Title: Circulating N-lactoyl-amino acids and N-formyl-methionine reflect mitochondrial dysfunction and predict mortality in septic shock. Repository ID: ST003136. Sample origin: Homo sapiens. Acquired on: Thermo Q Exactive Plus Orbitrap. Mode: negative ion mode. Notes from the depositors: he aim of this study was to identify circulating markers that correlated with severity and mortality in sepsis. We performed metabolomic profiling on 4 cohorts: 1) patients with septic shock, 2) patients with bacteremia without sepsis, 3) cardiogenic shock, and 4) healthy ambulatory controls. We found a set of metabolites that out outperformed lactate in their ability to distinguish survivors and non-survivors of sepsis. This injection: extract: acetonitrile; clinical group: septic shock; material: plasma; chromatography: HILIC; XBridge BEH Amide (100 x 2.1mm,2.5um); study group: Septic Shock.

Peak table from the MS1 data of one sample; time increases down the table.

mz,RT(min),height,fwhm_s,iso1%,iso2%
152.002,3.73,3.6e5,5,-,-
203.093,3.73,3.5e5,6,-,-
260.033,3.73,3.4e5,6,-,-
172.062,3.73,3.4e5,8,-,-
85.030,3.73,3.4e5,18,-,-
383.148,3.73,3.3e5,6,-,-
251.129,3.73,3.2e5,14,-,-
130.051,3.73,3.1e5,11,-,-
198.065,3.73,3.1e5,11,-,-
288.019,3.73,3.0e5,8,-,-
257.103,3.73,3.0e5,8,-,-
242.997,3.73,3.0e5,7,-,-
225.077,3.73,2.9e5,5,-,-
257.016,3.73,2.8e5,6,-,-
140.018,3.73,2.6e5,9,-,-
259.130,3.73,2.6e5,6,-,-
309.056,3.73,2.6e5,8,-,-
157.087,3.73,2.4e5,13,-,-
208.062,3.73,2.4e5,6,-,-
223.027,3.73,2.3e5,6,-,-
111.045,3.73,2.3e5,11,-,-
279.233,3.73,2.2e5,21,-,-
333.120,3.73,2.2e5,11,-,-
72.993,3.73,2.1e5,21,-,-
217.072,3.73,2.0e5,12,-,-
278.113,3.73,1.8e5,5,-,-
291.091,3.73,1.7e5,5,-,-
231.124,3.73,1.7e5,6,-,-
231.087,3.73,1.7e5,20,-,-
295.051,3.73,1.6e5,11,-,-
171.066,3.73,1.5e5,20,-,-
110.025,3.73,1.4e5,21,-,-
185.082,3.73,1.4e5,15,-,-
202.072,3.73,1.2e5,8,-,-
114.056,3.73,1.2e5,12,-,-
131.035,3.75,7.5e5,14,-,-
233.045,3.75,7.2e5,12,-,-
182.950,3.75,6.0e5,7,-,-
204.070,3.75,5.7e5,5,-,-
260.096,3.75,5.5e5,7,-,-
